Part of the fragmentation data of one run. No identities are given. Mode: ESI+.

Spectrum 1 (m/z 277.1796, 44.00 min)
{"peak_list": [[56.991, 757], [58.066, 252], [60.010, 310], [120.032, 222], [121.114, 245], [129.022, 206], [158.986, 197], [167.121, 181], [204.140, 204], [205.111, 254], [218.182, 616], [220.921, 381], [221.990, 869], [236.099, 1000]]}

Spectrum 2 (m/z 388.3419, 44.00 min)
{"peak_list": [[56.951, 83], [70.980, 243], [72.964, 91], [73.999, 98], [91.077, 59], [101.108, 240], [111.012, 514], [129.073, 1000], [146.959, 416], [225.887, 66], [226.822, 113], [227.998, 58], [284.811, 97], [354.973, 127]]}

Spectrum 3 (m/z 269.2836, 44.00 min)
{"peak_list": [[54.944, 319], [69.044, 45], [81.026, 74], [83.042, 57], [97.037, 49], [99.045, 1000]]}

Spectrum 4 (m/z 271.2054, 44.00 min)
{"peak_list": [[54.958, 219], [56.998, 498], [81.006, 356], [88.084, 419], [95.054, 346], [97.033, 305], [98.977, 252], [109.130, 455], [130.066, 278], [142.066, 1000], [146.993, 327], [197.133, 263], [215.016, 262], [229.075, 306]]}

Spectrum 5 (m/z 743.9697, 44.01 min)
{"peak_list": [[412.720, 462], [441.951, 106], [454.693, 259], [455.097, 104], [468.868, 129], [469.918, 277], [483.717, 133], [496.956, 283], [511.832, 799], [525.888, 267], [538.911, 977], [578.709, 106], [579.117, 109], [620.922, 1000]]}

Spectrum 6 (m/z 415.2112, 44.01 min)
{"peak_list": [[73.060, 57], [90.998, 120], [102.061, 117], [111.091, 45], [119.112, 1000], [120.111, 839], [128.967, 133], [150.955, 72], [202.252, 50], [216.096, 47], [345.759, 118], [346.115, 86], [398.304, 56]]}

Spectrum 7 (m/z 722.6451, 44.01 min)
{"peak_list": [[74.090, 1000], [146.904, 142], [183.952, 185], [201.162, 57], [229.076, 42], [256.809, 50], [304.093, 43], [426.780, 46], [454.337, 45], [540.233, 42], [551.293, 92], [586.002, 46], [598.492, 124], [705.361, 53]]}

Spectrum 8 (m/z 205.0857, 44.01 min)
{"peak_list": [[57.978, 314], [79.053, 251], [101.066, 356], [114.902, 459], [124.051, 294], [132.995, 375], [135.010, 371], [136.033, 268], [149.980, 1000], [161.027, 271], [163.972, 580], [178.024, 299], [188.103, 485], [191.106, 529]]}

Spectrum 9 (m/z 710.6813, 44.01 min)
{"peak_list": [[102.990, 387], [123.078, 703], [216.147, 319], [284.722, 1000], [325.873, 351], [465.435, 481], [531.919, 310], [540.992, 507], [553.423, 344], [576.611, 298], [587.562, 320], [590.945, 331], [615.427, 327], [683.030, 290]]}

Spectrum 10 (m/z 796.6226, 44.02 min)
{"peak_list": [[184.144, 1000], [185.060, 118], [523.504, 55], [524.515, 103], [552.562, 43]]}

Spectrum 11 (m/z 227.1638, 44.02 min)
{"peak_list": [[54.945, 1000], [56.989, 71], [69.004, 59], [72.990, 221], [83.115, 559], [95.069, 45], [99.986, 79], [107.097, 44], [109.040, 46], [121.052, 46], [209.140, 74]]}

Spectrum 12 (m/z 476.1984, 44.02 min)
{"peak_list": [[88.067, 521], [123.148, 291], [142.050, 634], [149.014, 413], [166.985, 270], [222.143, 446], [223.073, 291], [226.038, 390], [227.094, 351], [227.911, 267], [239.927, 281], [240.943, 395], [297.110, 399], [372.103, 1000]]}

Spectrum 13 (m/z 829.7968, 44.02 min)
{"peak_list": [[184.138, 119], [225.225, 74], [523.491, 319], [570.577, 1000], [829.800, 144]]}

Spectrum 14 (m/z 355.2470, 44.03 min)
{"peak_list": [[56.967, 197], [73.070, 622], [91.020, 592], [96.942, 44], [109.036, 47], [118.977, 52], [123.110, 68], [149.022, 52], [165.166, 91], [249.273, 285], [267.155, 168], [268.830, 150], [277.319, 74], [285.019, 1000]]}

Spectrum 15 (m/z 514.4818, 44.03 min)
{"peak_list": [[88.070, 1000], [356.705, 278], [371.837, 47], [384.832, 335], [398.898, 87], [426.685, 100], [427.207, 59], [430.824, 67], [441.752, 59]]}

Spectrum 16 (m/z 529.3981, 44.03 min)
{"peak_list": [[85.988, 49], [102.118, 424], [103.010, 52], [104.098, 755], [184.034, 1000], [258.204, 44], [511.358, 202]]}

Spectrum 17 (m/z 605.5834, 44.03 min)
{"peak_list": [[67.089, 428], [68.976, 590], [71.027, 451], [81.080, 936], [83.062, 578], [95.077, 982], [97.125, 734], [109.129, 937], [111.072, 482], [135.105, 453], [265.210, 521], [299.320, 774], [346.285, 1000], [570.592, 635]]}

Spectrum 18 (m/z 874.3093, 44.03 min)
{"peak_list": [[81.008, 120], [83.072, 65], [97.012, 124], [123.081, 97], [184.072, 95], [247.100, 75], [314.264, 1000], [575.238, 129], [575.540, 662], [575.880, 76], [576.418, 94], [577.545, 618], [578.106, 72], [601.525, 864]]}

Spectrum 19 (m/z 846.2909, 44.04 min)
{"peak_list": [[148.974, 296], [166.938, 243], [184.125, 163], [221.188, 850], [225.156, 695], [239.118, 1000], [294.995, 358], [299.027, 474], [356.704, 162], [369.033, 193], [533.882, 182], [547.432, 301], [549.548, 626], [601.623, 173]]}

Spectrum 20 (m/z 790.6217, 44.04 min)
{"peak_list": [[70.987, 64], [88.085, 88], [141.936, 221], [183.999, 1000], [185.060, 251], [186.065, 88], [307.157, 44], [736.557, 47]]}

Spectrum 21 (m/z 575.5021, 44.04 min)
{"peak_list": [[67.005, 369], [69.077, 297], [71.055, 325], [81.012, 743], [83.085, 388], [85.104, 321], [95.073, 1000], [97.040, 324], [109.131, 608], [121.103, 246], [123.077, 411], [135.129, 270], [239.217, 243], [263.179, 299]]}

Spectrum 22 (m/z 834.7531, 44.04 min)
{"peak_list": [[86.041, 60], [184.076, 1000], [651.629, 176], [775.572, 93], [834.764, 291]]}

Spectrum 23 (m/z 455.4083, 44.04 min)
{"peak_list": [[56.991, 201], [71.102, 110], [83.102, 122], [142.959, 134], [149.164, 212], [167.060, 370], [213.219, 154], [231.101, 1000], [245.775, 125], [285.107, 151], [371.992, 109], [384.664, 105], [385.689, 149], [437.438, 134]]}

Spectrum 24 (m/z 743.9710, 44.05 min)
{"peak_list": [[184.153, 761], [412.828, 185], [454.745, 163], [455.718, 403], [469.738, 191], [470.965, 269], [496.870, 174], [497.896, 385], [511.919, 190], [512.829, 300], [539.913, 1000], [621.940, 985], [702.869, 172], [703.428, 187]]}

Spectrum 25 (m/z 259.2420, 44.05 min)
{"peak_list": [[54.974, 439], [56.962, 531], [68.951, 298], [70.975, 281], [95.122, 368], [101.090, 384], [105.121, 601], [111.127, 290], [118.997, 385], [122.994, 477], [146.978, 1000], [161.009, 291], [175.203, 358], [217.024, 287]]}

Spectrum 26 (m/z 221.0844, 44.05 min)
{"peak_list": [[56.940, 54], [68.922, 41], [73.022, 207], [74.983, 66], [90.953, 165], [93.037, 113], [95.083, 43], [109.114, 50], [121.029, 46], [148.937, 1000], [177.041, 75], [208.879, 83]]}

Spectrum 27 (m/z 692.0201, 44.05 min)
{"peak_list": [[353.785, 139], [370.176, 157], [381.681, 335], [397.768, 154], [424.012, 156], [438.807, 196], [465.764, 369], [480.717, 157], [507.776, 299], [508.831, 134], [523.000, 339], [549.988, 1000], [581.953, 185], [631.988, 272]]}

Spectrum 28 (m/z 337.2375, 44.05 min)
{"peak_list": [[56.974, 347], [59.019, 118], [68.963, 115], [85.021, 136], [87.030, 222], [97.107, 144], [174.985, 151], [193.057, 155], [221.112, 542], [239.133, 192], [249.199, 536], [277.120, 493], [319.173, 167], [337.233, 1000]]}

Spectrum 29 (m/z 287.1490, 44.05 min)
{"peak_list": [[54.987, 300], [57.003, 323], [68.953, 560], [95.112, 612], [99.088, 1000], [107.084, 427], [109.053, 546], [111.123, 542], [133.113, 494], [135.135, 660], [147.070, 557], [161.016, 519], [175.118, 550], [269.097, 323]]}

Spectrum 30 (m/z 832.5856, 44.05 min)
{"peak_list": [[86.035, 148], [146.948, 205], [149.004, 45], [151.054, 49], [184.080, 1000], [239.070, 75], [298.942, 62], [355.103, 227], [561.484, 42], [572.528, 54], [575.581, 50], [627.433, 61], [649.584, 735], [773.527, 264]]}

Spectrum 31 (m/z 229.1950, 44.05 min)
{"peak_list": [[54.940, 72], [69.074, 175], [88.102, 80], [95.104, 49], [100.096, 1000], [114.069, 125], [115.082, 65]]}

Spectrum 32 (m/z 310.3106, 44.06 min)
{"peak_list": [[57.001, 458], [59.076, 541], [68.947, 252], [80.958, 128], [83.014, 285], [95.090, 116], [97.021, 376], [101.076, 1000], [121.011, 141], [123.069, 112], [148.983, 181], [265.080, 238], [275.276, 146], [293.126, 154]]}

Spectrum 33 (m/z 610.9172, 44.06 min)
{"peak_list": [[221.985, 94], [239.003, 112], [284.941, 71], [285.906, 122], [299.940, 78], [354.995, 609], [356.015, 1000], [399.902, 73], [426.713, 170], [468.915, 141], [510.710, 92], [514.673, 145], [515.101, 74], [542.785, 120]]}

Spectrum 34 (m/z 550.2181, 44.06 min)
{"peak_list": [[221.027, 43], [222.026, 43], [223.094, 48], [224.059, 51], [226.043, 45], [239.005, 70], [240.102, 70], [241.039, 85], [356.913, 181], [384.095, 41], [384.773, 1000], [426.845, 560], [468.837, 368], [510.940, 161]]}

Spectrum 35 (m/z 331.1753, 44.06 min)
{"peak_list": [[57.021, 127], [70.995, 75], [72.981, 58], [80.935, 74], [85.073, 73], [91.009, 124], [95.076, 100], [98.989, 1000], [123.106, 63], [148.977, 99], [177.029, 95], [228.993, 133], [243.250, 63], [313.331, 87]]}

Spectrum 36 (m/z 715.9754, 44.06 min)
{"peak_list": [[385.667, 786], [400.726, 373], [426.728, 379], [427.736, 541], [443.028, 254], [469.880, 877], [483.827, 334], [484.751, 359], [511.895, 1000], [515.814, 445], [543.932, 358], [579.999, 583], [592.935, 372], [606.920, 504]]}

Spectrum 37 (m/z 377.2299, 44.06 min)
{"peak_list": [[87.998, 68], [102.107, 1000], [105.021, 96], [121.060, 70], [129.054, 69], [135.060, 149], [151.195, 95], [176.991, 60], [179.100, 191], [236.095, 63], [239.783, 78], [318.031, 106], [336.099, 456], [360.257, 69]]}

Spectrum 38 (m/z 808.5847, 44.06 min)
{"peak_list": [[86.052, 59], [146.904, 49], [183.991, 1000], [625.508, 113], [749.578, 68]]}

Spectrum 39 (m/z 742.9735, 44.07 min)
{"peak_list": [[184.109, 518], [398.693, 100], [411.817, 470], [453.951, 231], [467.929, 108], [468.889, 207], [469.268, 91], [496.056, 152], [510.943, 663], [524.882, 327], [537.953, 954], [619.438, 206], [619.992, 1000], [700.993, 92]]}

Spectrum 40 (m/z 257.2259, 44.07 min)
{"peak_list": [[57.001, 1000], [69.003, 565], [70.993, 606], [81.059, 596], [95.064, 602], [109.027, 659], [121.092, 601], [135.082, 448], [142.103, 422], [146.990, 895], [149.005, 503], [161.071, 682], [173.030, 476], [175.190, 594]]}

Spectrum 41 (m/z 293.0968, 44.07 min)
{"peak_list": [[56.944, 99], [58.942, 149], [70.974, 61], [81.052, 63], [95.064, 50], [101.035, 837], [123.046, 1000], [148.989, 282], [191.000, 65], [197.204, 124], [205.089, 51], [209.087, 62], [247.083, 54], [275.135, 77]]}

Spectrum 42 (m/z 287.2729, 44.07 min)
{"peak_list": [[57.050, 446], [68.993, 868], [81.038, 600], [95.084, 594], [99.030, 1000], [107.061, 357], [109.061, 491], [123.120, 390], [133.050, 472], [135.053, 492], [147.051, 492], [161.140, 544], [175.197, 757], [269.163, 526]]}

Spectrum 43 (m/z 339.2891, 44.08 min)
{"peak_list": [[54.953, 287], [56.898, 811], [68.966, 970], [71.049, 459], [81.043, 415], [83.084, 1000], [95.117, 437], [97.075, 905], [111.133, 495], [121.122, 300], [135.136, 311], [149.098, 303], [304.319, 581], [322.278, 484]]}

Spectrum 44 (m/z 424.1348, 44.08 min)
{"peak_list": [[85.067, 83], [89.076, 168], [98.977, 1000], [102.102, 82], [122.973, 49], [133.050, 119], [229.162, 46], [352.139, 43], [353.372, 199], [353.846, 402], [354.436, 123], [355.063, 46], [392.222, 60], [407.057, 47]]}

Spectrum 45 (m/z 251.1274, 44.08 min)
{"peak_list": [[58.928, 1000], [95.018, 95], [98.978, 214], [120.098, 97], [148.996, 201], [152.908, 73], [191.116, 55], [233.055, 115]]}

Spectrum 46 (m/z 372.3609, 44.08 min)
{"peak_list": [[56.976, 305], [70.981, 223], [73.064, 476], [90.981, 498], [101.097, 555], [111.056, 729], [111.993, 292], [129.048, 1000], [129.999, 369], [147.074, 495], [147.971, 210], [286.021, 553], [356.142, 445], [358.657, 581]]}

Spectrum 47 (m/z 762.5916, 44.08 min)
{"peak_list": [[184.061, 1000], [185.109, 278], [186.153, 109]]}

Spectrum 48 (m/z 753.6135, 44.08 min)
{"peak_list": [[86.070, 40], [184.007, 1000], [185.065, 211], [186.061, 96], [570.598, 63]]}

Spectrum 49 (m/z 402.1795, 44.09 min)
{"peak_list": [[99.052, 1000], [100.080, 345], [148.975, 199], [171.175, 245], [221.034, 263], [222.027, 513], [225.057, 638], [226.034, 638], [239.076, 362], [240.050, 603], [295.109, 174], [296.075, 585], [300.033, 248], [314.088, 168]]}

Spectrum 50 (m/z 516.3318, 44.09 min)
{"peak_list": [[56.946, 58], [74.070, 98], [81.103, 104], [88.100, 187], [119.102, 1000], [127.092, 95], [281.270, 150], [327.205, 166], [355.271, 686], [355.802, 75], [415.370, 132], [456.195, 74], [498.069, 70], [499.322, 154]]}

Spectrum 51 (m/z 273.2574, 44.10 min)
{"peak_list": [[69.036, 613], [81.114, 799], [83.000, 434], [107.086, 619], [109.070, 904], [119.084, 926], [121.043, 730], [135.120, 534], [147.107, 1000], [149.116, 607], [161.113, 828], [174.830, 651], [203.178, 444], [255.104, 882]]}

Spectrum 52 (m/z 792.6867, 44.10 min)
{"peak_list": [[88.057, 45], [142.024, 209], [184.030, 1000], [314.339, 145], [315.226, 311], [521.477, 85], [651.475, 45], [774.865, 82], [775.293, 77]]}

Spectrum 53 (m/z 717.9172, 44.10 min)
{"peak_list": [[184.025, 485], [386.678, 1000], [426.707, 402], [428.922, 499], [443.743, 497], [470.717, 602], [485.825, 557], [510.953, 533], [512.868, 903], [516.703, 393], [523.953, 417], [544.939, 407], [565.976, 549], [580.964, 720]]}

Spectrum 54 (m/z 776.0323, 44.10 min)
{"peak_list": [[384.715, 544], [426.692, 299], [427.007, 349], [441.775, 267], [468.890, 806], [483.832, 345], [510.916, 1000], [514.820, 652], [526.966, 232], [542.919, 629], [552.990, 298], [578.941, 529], [606.076, 382], [716.057, 649]]}

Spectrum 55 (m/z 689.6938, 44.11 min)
{"peak_list": [[81.073, 147], [101.968, 112], [161.052, 182], [184.065, 1000], [189.201, 73], [257.207, 107], [369.351, 784], [383.335, 101], [395.886, 72], [496.021, 90], [506.008, 72], [520.765, 67], [553.111, 68], [594.079, 155]]}

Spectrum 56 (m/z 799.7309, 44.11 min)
{"peak_list": [[86.093, 60], [88.054, 43], [142.056, 208], [184.066, 1000]]}

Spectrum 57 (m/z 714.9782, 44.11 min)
{"peak_list": [[355.761, 333], [382.869, 214], [383.794, 646], [424.814, 180], [425.838, 1000], [440.819, 259], [467.863, 534], [509.916, 944], [513.788, 345], [514.162, 153], [541.983, 229], [578.008, 424], [590.899, 312], [604.968, 513]]}

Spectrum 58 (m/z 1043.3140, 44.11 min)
{"peak_list": [[354.907, 116], [356.716, 179], [384.773, 372], [399.671, 122], [426.698, 383], [427.162, 172], [468.879, 351], [510.954, 337], [525.769, 288], [526.131, 113], [552.927, 1000], [584.995, 249], [698.991, 190], [1043.323, 104]]}

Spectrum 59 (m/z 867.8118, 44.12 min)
{"peak_list": [[81.086, 262], [95.096, 242], [184.026, 231], [565.456, 292], [566.006, 282], [566.542, 348], [567.763, 459], [568.624, 592], [578.558, 401], [579.503, 759], [580.428, 648], [593.636, 852], [594.593, 1000], [782.509, 454]]}

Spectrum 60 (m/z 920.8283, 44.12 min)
{"peak_list": [[88.097, 1000], [351.374, 469], [399.420, 501], [512.306, 406], [599.482, 556], [605.200, 468], [607.566, 422], [621.582, 628], [652.406, 552], [652.803, 506], [776.478, 578], [807.744, 558], [835.652, 631], [867.679, 404]]}

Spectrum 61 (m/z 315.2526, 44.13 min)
{"peak_list": [[54.907, 425], [56.913, 320], [71.068, 293], [81.014, 223], [91.055, 459], [91.970, 247], [93.053, 148], [121.153, 452], [139.180, 1000], [149.027, 519], [185.115, 195], [203.096, 736], [226.072, 437], [315.249, 372]]}

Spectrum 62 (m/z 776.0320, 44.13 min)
{"peak_list": [[358.978, 186], [386.686, 285], [401.666, 201], [428.773, 406], [469.988, 197], [470.804, 574], [511.899, 168], [512.967, 1000], [516.677, 189], [517.087, 341], [544.831, 642], [580.950, 348], [608.008, 400], [717.990, 609]]}

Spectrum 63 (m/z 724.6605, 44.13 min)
{"peak_list": [[74.065, 1000], [97.026, 43], [146.902, 54], [166.138, 51], [361.292, 159], [375.795, 41], [600.649, 51], [706.758, 44]]}

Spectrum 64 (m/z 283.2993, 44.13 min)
{"peak_list": [[54.921, 105], [88.083, 374], [142.013, 1000]]}

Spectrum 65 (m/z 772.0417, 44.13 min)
{"peak_list": [[148.934, 345], [184.062, 575], [221.111, 716], [225.027, 866], [226.039, 338], [239.149, 1000], [295.975, 340], [299.008, 463], [423.850, 855], [507.927, 786], [511.988, 488], [539.896, 477], [602.838, 343], [713.239, 410]]}

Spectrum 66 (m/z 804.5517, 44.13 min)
{"peak_list": [[147.009, 190], [184.036, 333], [313.333, 72], [495.408, 42], [551.382, 92], [599.524, 90], [607.541, 47], [621.200, 77], [621.557, 1000], [622.061, 44], [745.426, 121], [745.821, 107]]}

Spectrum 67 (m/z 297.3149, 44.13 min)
{"peak_list": [[54.998, 487], [56.937, 387], [69.004, 212], [72.962, 272], [81.098, 305], [83.035, 154], [91.041, 237], [95.058, 140], [199.129, 137], [225.103, 430], [226.050, 212], [227.040, 1000], [281.050, 221], [282.919, 228]]}

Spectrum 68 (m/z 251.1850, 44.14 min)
{"peak_list": [[56.968, 610], [58.942, 1000], [59.955, 265], [98.958, 226], [100.997, 492], [149.027, 346], [150.067, 223], [192.136, 204], [196.087, 717], [206.080, 164], [207.078, 223], [224.144, 410], [234.003, 997], [235.158, 949]]}

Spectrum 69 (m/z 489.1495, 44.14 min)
{"peak_list": [[73.997, 158], [85.982, 121], [105.041, 1000], [123.080, 669], [202.032, 85], [354.081, 96], [377.180, 190], [380.707, 108], [401.103, 274], [411.093, 850], [418.835, 396], [443.175, 95], [444.212, 84], [475.064, 88]]}

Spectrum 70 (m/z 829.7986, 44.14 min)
{"peak_list": [[109.075, 208], [184.015, 987], [239.202, 290], [299.101, 278], [355.245, 202], [492.714, 154], [524.501, 325], [526.000, 177], [570.518, 243], [571.587, 991], [572.522, 1000], [572.885, 268], [648.524, 794], [772.480, 181]]}

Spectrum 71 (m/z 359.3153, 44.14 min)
{"peak_list": [[54.926, 81], [81.084, 75], [83.090, 40], [96.968, 43], [99.011, 1000], [100.062, 411], [123.060, 42], [177.052, 50], [226.058, 54], [270.025, 104], [341.351, 119]]}

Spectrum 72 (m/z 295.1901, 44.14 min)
{"peak_list": [[56.967, 143], [58.983, 44], [73.012, 236], [74.044, 68], [86.984, 112], [91.068, 170], [92.019, 76], [222.104, 45], [225.056, 396], [225.983, 1000], [226.917, 62], [227.943, 140]]}

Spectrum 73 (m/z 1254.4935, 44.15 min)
{"peak_list": [[356.673, 350], [357.707, 222], [400.067, 203], [496.889, 260], [497.926, 413], [511.824, 676], [512.174, 194], [526.156, 194], [538.979, 344], [539.726, 264], [579.774, 198], [621.009, 1000], [622.011, 762], [624.025, 241]]}

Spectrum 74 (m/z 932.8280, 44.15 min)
{"peak_list": [[100.036, 1000], [133.103, 290], [287.073, 261], [593.570, 329], [596.918, 271], [602.593, 322], [603.416, 366], [607.353, 251], [631.788, 323], [634.829, 247], [644.743, 271], [649.491, 358], [809.832, 251], [862.660, 265]]}

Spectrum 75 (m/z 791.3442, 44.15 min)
{"peak_list": [[86.060, 58], [142.053, 133], [184.078, 1000], [314.234, 406], [315.321, 442], [379.075, 50], [700.610, 41], [733.650, 49], [775.285, 120], [775.586, 45]]}

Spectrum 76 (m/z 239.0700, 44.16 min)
{"peak_list": [[57.000, 495], [72.961, 290], [81.084, 247], [89.036, 403], [91.002, 748], [95.054, 300], [105.015, 517], [119.085, 168], [123.165, 185], [132.979, 275], [136.999, 213], [149.009, 176], [161.171, 169], [221.064, 1000]]}

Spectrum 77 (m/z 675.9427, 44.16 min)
{"peak_list": [[135.059, 66], [147.099, 94], [161.159, 117], [175.149, 53], [355.773, 72], [369.358, 1000], [383.750, 155], [398.811, 71], [425.848, 145], [467.825, 176], [482.787, 73], [509.910, 175], [524.912, 115], [551.979, 245]]}

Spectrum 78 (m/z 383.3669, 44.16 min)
{"peak_list": [[56.994, 262], [81.068, 209], [95.009, 268], [109.111, 195], [123.046, 189], [147.129, 253], [149.104, 164], [161.112, 260], [175.084, 150], [189.188, 167], [197.190, 179], [212.943, 219], [327.157, 499], [355.778, 1000]]}

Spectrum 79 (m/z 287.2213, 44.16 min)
{"peak_list": [[56.994, 281], [69.056, 497], [81.050, 366], [95.086, 606], [99.048, 1000], [109.016, 296], [111.093, 616], [121.072, 281], [133.102, 346], [135.164, 458], [147.038, 458], [161.071, 436], [175.135, 432], [269.191, 284]]}

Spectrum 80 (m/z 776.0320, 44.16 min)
{"peak_list": [[427.963, 413], [440.817, 478], [443.212, 438], [443.866, 406], [470.741, 432], [512.890, 814], [513.877, 1000], [544.816, 415], [545.881, 862], [582.185, 441], [609.014, 550], [629.253, 467], [718.732, 567], [719.053, 660]]}

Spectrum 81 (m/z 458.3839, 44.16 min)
{"peak_list": [[57.007, 126], [71.028, 149], [74.044, 181], [81.019, 96], [88.040, 478], [96.878, 95], [109.126, 139], [121.108, 140], [127.152, 1000], [152.982, 96], [181.123, 551], [199.056, 296], [203.099, 284], [308.263, 821]]}

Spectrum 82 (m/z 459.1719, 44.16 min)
{"peak_list": [[73.045, 328], [91.100, 320], [119.120, 451], [149.018, 1000], [159.082, 919], [166.943, 751], [220.999, 511], [222.062, 562], [225.061, 625], [239.088, 763], [240.077, 754], [298.785, 367], [299.941, 389], [383.278, 988]]}

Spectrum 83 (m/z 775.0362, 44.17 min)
{"peak_list": [[314.290, 757], [315.308, 1000], [383.735, 182], [425.900, 200], [440.674, 153], [467.825, 161], [482.899, 173], [509.965, 382], [513.806, 173], [541.965, 203], [551.857, 103], [577.915, 217], [604.999, 184], [715.015, 271]]}

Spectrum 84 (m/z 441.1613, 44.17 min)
{"peak_list": [[97.118, 42], [99.055, 1000], [102.092, 76], [109.094, 40], [111.020, 53], [158.991, 143], [181.211, 70], [341.250, 41], [352.080, 427], [356.660, 177], [357.152, 87], [370.666, 93], [381.270, 92], [398.410, 54]]}

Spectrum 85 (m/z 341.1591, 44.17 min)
{"peak_list": [[54.972, 183], [56.950, 203], [68.964, 53], [71.005, 99], [73.013, 919], [74.974, 61], [81.103, 87], [83.056, 54], [85.087, 116], [90.958, 864], [94.994, 117], [97.124, 80], [99.033, 1000], [324.961, 305]]}

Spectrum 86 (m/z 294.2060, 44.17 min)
{"peak_list": [[56.975, 280], [101.023, 119], [123.047, 119], [124.048, 77], [156.994, 134], [161.085, 393], [165.014, 199], [171.054, 77], [175.032, 156], [179.065, 80], [203.018, 347], [221.144, 1000], [238.211, 130], [252.079, 84]]}

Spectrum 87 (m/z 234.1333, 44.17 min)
{"peak_list": [[44.913, 187], [54.923, 144], [83.004, 98], [88.964, 131], [99.003, 85], [101.008, 83], [111.051, 530], [129.037, 136], [154.938, 781], [173.049, 980], [199.189, 104], [206.068, 83], [216.055, 84], [217.083, 1000]]}

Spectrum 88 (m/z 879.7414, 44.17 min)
{"peak_list": [[81.004, 129], [95.107, 234], [97.113, 123], [184.019, 537], [185.089, 109], [575.453, 220], [578.526, 584], [579.463, 950], [580.557, 1000], [597.434, 125], [601.570, 142], [605.579, 433], [606.595, 406], [623.421, 139]]}

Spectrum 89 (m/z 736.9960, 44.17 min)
{"peak_list": [[88.113, 345], [356.896, 245], [384.652, 439], [426.756, 269], [468.863, 554], [483.873, 380], [510.922, 850], [525.841, 339], [552.742, 266], [553.097, 713], [584.995, 339], [619.882, 826], [658.964, 1000], [718.859, 220]]}

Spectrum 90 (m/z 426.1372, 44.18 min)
{"peak_list": [[101.061, 140], [228.953, 429], [271.033, 200], [349.158, 47], [355.082, 42], [355.801, 1000], [383.678, 183], [384.088, 96], [409.157, 50]]}

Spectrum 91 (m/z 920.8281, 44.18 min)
{"peak_list": [[73.998, 1000], [184.002, 271], [270.151, 249], [309.317, 180], [468.844, 178], [564.626, 229], [581.950, 229], [600.519, 247], [611.368, 211], [619.159, 167], [627.719, 168], [639.536, 226], [653.528, 457], [709.303, 183]]}

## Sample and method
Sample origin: Homo sapiens
Acquired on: Orbitrap Eclipse
Preparation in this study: NIST SRM 1950 plasma lipid extract, capillary nanoLC, nanoelectrospray, Orbitrap Eclipse; data-dependent MS/MS acquired in Orbitrap or linear ion trap.
Method: MS/MS in quadrupole linear ion trap
Material: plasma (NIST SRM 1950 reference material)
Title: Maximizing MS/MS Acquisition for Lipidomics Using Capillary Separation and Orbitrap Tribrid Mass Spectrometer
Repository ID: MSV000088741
